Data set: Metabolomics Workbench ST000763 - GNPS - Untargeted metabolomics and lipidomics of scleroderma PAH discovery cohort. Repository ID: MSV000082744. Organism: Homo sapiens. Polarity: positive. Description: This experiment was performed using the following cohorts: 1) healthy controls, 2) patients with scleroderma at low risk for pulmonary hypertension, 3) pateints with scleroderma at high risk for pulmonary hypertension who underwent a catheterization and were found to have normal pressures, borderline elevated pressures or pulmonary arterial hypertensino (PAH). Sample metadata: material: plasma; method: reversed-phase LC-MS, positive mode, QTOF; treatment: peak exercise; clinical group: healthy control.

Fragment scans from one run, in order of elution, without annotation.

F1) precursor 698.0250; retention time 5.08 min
146.983|3.4
514.457|62.8
515.463|24.0
594.160|2.6
638.153|3.0
638.177|2.1
638.449|100.0
639.453|42.0
698.025|20.6

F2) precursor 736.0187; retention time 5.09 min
184.071|21.5
391.284|10.2
445.216|9.7
514.469|18.2
552.460|20.2
618.170|22.8
638.450|23.1
638.487|17.3
639.430|8.7
676.472|17.9
677.558|43.2
678.509|54.3
697.503|15.1
697.537|66.3
698.488|9.1
698.523|28.7
698.553|15.1
705.507|24.3
705.994|8.9
706.028|24.3
715.439|9.2
736.016|100.0

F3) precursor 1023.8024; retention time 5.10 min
184.071|10.9
262.254|9.9
263.255|4.8
514.445|8.9
518.491|20.2
519.485|15.2
519.506|20.7
536.522|3.4
537.510|6.9
638.440|13.4
675.536|40.2
675.578|3.8
676.534|5.1
681.540|14.1
697.520|100.0
698.527|8.5
699.568|5.2
843.574|7.2
843.612|8.6
861.627|4.3
1005.635|16.4
1005.663|68.7

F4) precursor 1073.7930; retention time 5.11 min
622.324|11.8
638.436|11.9
697.506|26.1
697.529|100.0
698.531|23.3
700.488|10.0
701.518|5.0
712.425|2.5
713.507|2.5
785.432|2.6
1012.854|12.0
1042.940|6.1
1053.097|12.2
1073.778|25.7
1073.803|17.5

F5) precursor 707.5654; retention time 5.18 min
184.071|0.8
280.253|0.7
494.501|1.6
500.484|1.4
518.489|2.3
524.501|12.5
648.490|21.1
701.556|0.8
705.319|0.7
707.567|100.0

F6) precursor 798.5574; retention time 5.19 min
149.023|10.1
167.033|6.3
184.073|9.0
261.147|2.5
279.165|4.5
391.283|70.7
408.313|4.2
518.327|2.5
615.476|2.1
739.421|2.5
739.505|2.0
740.499|2.3
780.574|3.1
798.562|100.0

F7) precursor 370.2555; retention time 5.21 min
79.057|0.9
86.097|1.4
88.114|1.8
102.129|1.1
118.921|2.4
136.931|2.3
162.947|18.2
180.954|2.0
184.077|1.5
222.017|5.3
239.141|1.2
262.251|13.3
264.269|1.3
283.174|1.0
294.214|1.0
317.317|1.0
335.335|1.0
353.307|1.0
353.340|7.9
361.252|19.9
361.759|1.2
370.257|100.0

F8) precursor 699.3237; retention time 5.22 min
184.072|66.8
420.249|6.2
515.453|2.3
516.453|30.5
516.469|4.6
522.144|20.9
601.503|17.4
638.464|22.4
639.120|12.8
639.165|100.0
640.456|5.1
640.492|7.7
664.452|9.2
675.545|29.7
682.404|37.8
697.501|13.4
697.528|20.1
697.566|2.7

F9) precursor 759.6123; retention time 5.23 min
184.073|23.8
701.558|100.0
759.611|18.2

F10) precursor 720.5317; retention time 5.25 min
100.113|0.8
184.073|5.6
185.073|1.0
262.252|0.7
313.138|1.2
391.297|0.6
461.792|2.1
500.483|7.0
518.490|5.5
558.521|0.5
621.348|12.8
636.421|0.5
650.421|0.5
654.427|0.9
680.408|1.7
680.447|0.6
690.996|4.6
691.027|1.2
718.241|0.6
720.532|100.0

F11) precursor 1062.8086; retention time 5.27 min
184.075|6.2
540.473|9.3
616.190|3.8
617.168|3.2
654.441|2.6
664.476|9.4
665.484|4.6
697.524|7.8
699.542|5.8
700.571|5.4
701.568|63.3
717.451|2.7
720.522|2.0
723.542|98.3
724.511|2.3
724.552|21.2
725.522|6.8
725.550|4.1
726.520|2.1
781.490|2.1
1042.036|4.7
1062.811|100.0

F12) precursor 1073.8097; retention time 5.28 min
540.477|6.2
664.457|14.5
665.480|2.0
723.542|88.9
724.533|2.6
724.554|2.2
1073.812|100.0

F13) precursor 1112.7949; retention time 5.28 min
492.465|4.8
664.476|19.1
665.470|7.4
679.410|5.6
697.532|9.5
720.424|5.8
722.452|28.3
723.543|100.0
724.528|38.9
724.564|35.7
725.554|15.5
726.492|20.6
726.526|15.5
728.523|5.8
800.509|12.2
809.514|6.1
1071.979|9.4
1081.794|11.8
1081.811|18.9
1092.307|11.9
1092.356|4.7
1112.785|41.5

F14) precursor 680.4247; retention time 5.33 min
59.063|37.3
184.074|21.3
185.077|9.7
186.079|7.3
621.345|100.0
622.350|47.4
663.452|6.4

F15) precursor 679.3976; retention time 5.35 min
59.063|4.9
184.073|14.6
185.077|4.9
186.079|2.6
619.185|0.8
621.348|3.4
621.377|0.8
661.549|0.9
677.196|0.6
679.390|100.0

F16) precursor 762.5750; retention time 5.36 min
184.074|16.4
702.279|2.0
704.521|100.0
723.539|3.8
724.549|2.5
762.571|51.4

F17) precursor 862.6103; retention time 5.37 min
184.073|10.0
804.551|100.0
862.604|23.6

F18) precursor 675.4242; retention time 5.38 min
184.073|12.6
615.169|0.6
617.161|0.8
657.534|0.6
673.258|0.6
675.420|100.0

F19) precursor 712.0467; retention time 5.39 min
146.981|3.2
506.494|2.1
528.473|63.1
529.475|21.2
652.465|100.0
653.469|30.1
712.042|14.1

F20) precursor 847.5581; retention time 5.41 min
163.113|1.5
184.070|2.9
219.174|6.0
450.202|2.5
528.264|1.6
552.338|15.1
574.241|1.6
606.273|2.5
612.345|4.6
630.312|2.1
662.332|3.5
686.372|4.8
718.379|4.5
728.427|1.8
770.505|18.6
774.475|5.2
787.522|33.3
788.497|1.9
798.505|2.6
798.530|1.4
830.525|15.7
847.552|100.0

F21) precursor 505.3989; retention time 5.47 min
59.065|34.8
371.315|1.4
505.397|100.0

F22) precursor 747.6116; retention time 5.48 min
184.073|100.0
569.459|3.0
689.560|45.6
729.591|4.8
730.542|22.5
741.547|3.3
742.528|3.4
742.551|4.3

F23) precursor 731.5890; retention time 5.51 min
86.097|2.2
124.999|5.8
184.072|100.0
185.076|40.6
469.310|2.0
729.205|7.6

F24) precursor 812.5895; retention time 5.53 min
184.073|11.5
627.518|3.0
752.515|8.1
754.536|100.0
812.586|34.4

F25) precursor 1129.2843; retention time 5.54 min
569.451|2.5
601.497|3.2
712.547|2.8
723.545|8.6
724.527|2.1
725.544|2.9
726.552|2.9
730.554|2.1
737.557|3.6
752.487|2.3
752.524|47.0
753.484|2.9
753.538|7.3
754.521|3.6
754.556|2.2
775.571|3.0
775.599|3.7
776.507|18.8
776.584|2.2
802.546|10.5
803.532|11.3
1129.285|100.0

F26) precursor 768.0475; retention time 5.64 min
184.073|54.1
185.075|4.4
310.309|3.0
502.346|2.1
503.343|6.2
573.494|6.3
574.496|2.2
595.468|25.2
596.463|7.9
719.464|16.3
720.456|23.7
756.552|100.0
757.554|97.7
768.047|31.7

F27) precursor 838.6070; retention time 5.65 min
184.073|11.0
780.552|100.0
838.603|37.8

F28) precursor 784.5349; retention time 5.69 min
184.073|100.0
185.075|19.6
186.077|16.9
219.174|94.2
726.561|4.9

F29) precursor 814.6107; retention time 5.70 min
184.073|12.0
631.466|5.3
755.466|4.7
756.553|100.0
780.551|2.2

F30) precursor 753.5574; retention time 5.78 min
184.073|38.9
185.077|3.5
542.486|5.0
543.493|3.8
619.470|5.7
620.465|4.1
620.492|1.5
666.483|10.0
667.488|6.2
703.573|33.1
704.577|23.9
705.583|0.8
707.540|0.8
725.555|38.9
726.558|29.6
727.567|1.2
743.464|4.7
744.456|3.9
753.563|100.0

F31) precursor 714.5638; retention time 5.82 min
184.072|18.5
542.490|7.2
573.486|100.0
666.484|13.4
703.572|35.1
704.578|4.4

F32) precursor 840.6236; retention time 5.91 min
184.073|12.6
782.567|100.0

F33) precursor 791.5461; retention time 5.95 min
184.073|15.6
185.077|2.3
369.352|12.9
370.356|12.8
404.389|4.6
405.391|5.1
732.552|8.8
733.557|100.0

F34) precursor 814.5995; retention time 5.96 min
184.074|53.9
627.536|3.6
629.540|4.7
673.520|27.5
754.536|12.0
756.554|100.0

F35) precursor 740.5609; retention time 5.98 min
184.074|16.2
599.504|41.5
681.499|1.7
732.565|0.9
740.553|100.0

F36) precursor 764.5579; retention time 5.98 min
184.073|18.1
337.274|1.2
623.502|21.1
764.552|100.0

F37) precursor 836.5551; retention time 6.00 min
184.072|16.3
185.077|3.3
186.078|2.9
398.267|2.4
571.470|2.3
651.535|100.0
695.442|3.3
735.560|5.1
754.531|31.2
780.551|31.0
828.525|2.2
828.561|2.7

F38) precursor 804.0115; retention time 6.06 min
184.073|62.1
185.078|5.9
621.486|7.5
745.477|9.5
758.577|3.1
782.570|86.8
783.573|100.0
784.579|48.2
804.000|2.4

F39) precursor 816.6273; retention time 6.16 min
184.073|13.8
758.568|100.0
816.616|26.9

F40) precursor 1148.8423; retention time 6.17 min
184.072|8.0
597.484|3.7
721.472|9.7
722.487|2.3
758.565|93.0
759.568|30.2
780.547|100.0
781.555|42.3
782.563|3.8
1148.837|42.7

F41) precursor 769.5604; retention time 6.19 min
184.073|24.4
575.498|3.1
597.486|11.2
721.475|15.8
758.568|100.0
759.573|8.1
760.572|5.1
761.582|3.9
762.581|2.6

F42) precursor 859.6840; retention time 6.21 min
184.074|36.7
185.077|3.6
758.570|100.0
759.573|3.8

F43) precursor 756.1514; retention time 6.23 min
184.073|100.0
185.077|7.5
731.596|4.1
753.587|4.1

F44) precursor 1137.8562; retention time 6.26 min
184.071|11.5
732.544|2.7
732.572|4.8
747.582|3.8
758.567|100.0
759.572|54.7
784.594|23.3
785.564|9.7
1137.845|10.2

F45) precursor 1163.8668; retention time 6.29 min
184.073|10.9
758.571|45.1
759.575|27.2
784.582|100.0
785.588|53.6

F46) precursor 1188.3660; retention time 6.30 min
184.074|8.1
623.503|2.3
747.493|3.9
749.492|2.0
784.584|100.0
785.590|40.2
786.594|12.0
806.567|56.4
807.572|52.3
808.580|41.8
809.572|2.3
1188.362|67.3

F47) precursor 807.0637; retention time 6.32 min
146.982|8.7
184.074|51.1
601.521|15.8
623.501|91.0
624.481|4.2
624.503|9.3
747.494|100.0
748.499|14.8
785.582|11.5
786.584|7.1
787.592|9.5
804.004|4.0
807.060|39.3

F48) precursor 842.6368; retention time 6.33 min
184.074|11.3
784.585|100.0
842.634|29.1

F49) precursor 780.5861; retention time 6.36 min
184.073|18.2
185.077|0.6
575.508|0.7
597.482|2.8
625.528|0.8
639.531|0.6
721.481|3.5
758.566|16.1
759.571|13.8
780.577|100.0

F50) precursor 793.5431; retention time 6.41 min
125.000|2.8
184.073|100.0
185.076|19.8
652.534|2.7
784.584|56.3
785.586|48.4
791.059|4.1

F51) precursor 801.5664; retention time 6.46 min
184.074|21.6
185.075|2.7
219.174|5.9
742.578|8.3
743.579|100.0
772.588|2.4
784.587|2.6

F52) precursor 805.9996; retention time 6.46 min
184.072|36.9
623.497|6.3
718.568|5.9
747.499|6.6
784.584|100.0
785.593|13.7
786.585|3.7
797.585|2.2

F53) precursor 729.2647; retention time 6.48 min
184.075|100.0
390.286|6.3
588.515|11.5
711.610|16.9

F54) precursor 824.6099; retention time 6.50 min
184.073|12.5
185.077|2.9
186.076|1.2
736.565|1.0
737.580|2.8
756.564|1.0
765.532|0.5
766.571|17.8
824.607|100.0

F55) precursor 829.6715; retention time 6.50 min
184.073|26.3
742.574|80.0
771.598|9.0
829.675|100.0

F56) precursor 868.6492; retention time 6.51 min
184.073|10.4
768.586|3.5
810.601|100.0
868.646|28.9

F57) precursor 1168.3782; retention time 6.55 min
184.074|23.6
744.589|30.1
758.561|12.0
760.588|100.0
761.584|22.1
761.610|11.5
762.588|14.5
766.572|17.5
768.584|33.6
769.587|21.2
782.564|92.4
783.577|31.6
784.578|27.7
790.571|17.5
791.578|15.6
792.589|34.7
793.589|15.1
794.604|47.0
807.566|12.0
810.601|43.1
816.591|26.9
832.589|13.0

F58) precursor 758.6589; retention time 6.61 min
124.999|3.0
184.073|100.0
185.076|22.3
740.614|7.2
756.200|2.6

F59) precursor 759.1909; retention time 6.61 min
124.999|2.7
184.073|100.0
185.077|18.1
186.079|3.0

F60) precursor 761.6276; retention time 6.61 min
86.098|4.9
125.000|11.2
184.072|100.0
184.857|5.7
184.964|4.6
185.074|41.3
496.339|2.7
497.343|4.9
505.345|2.3
578.520|2.8
759.158|21.3
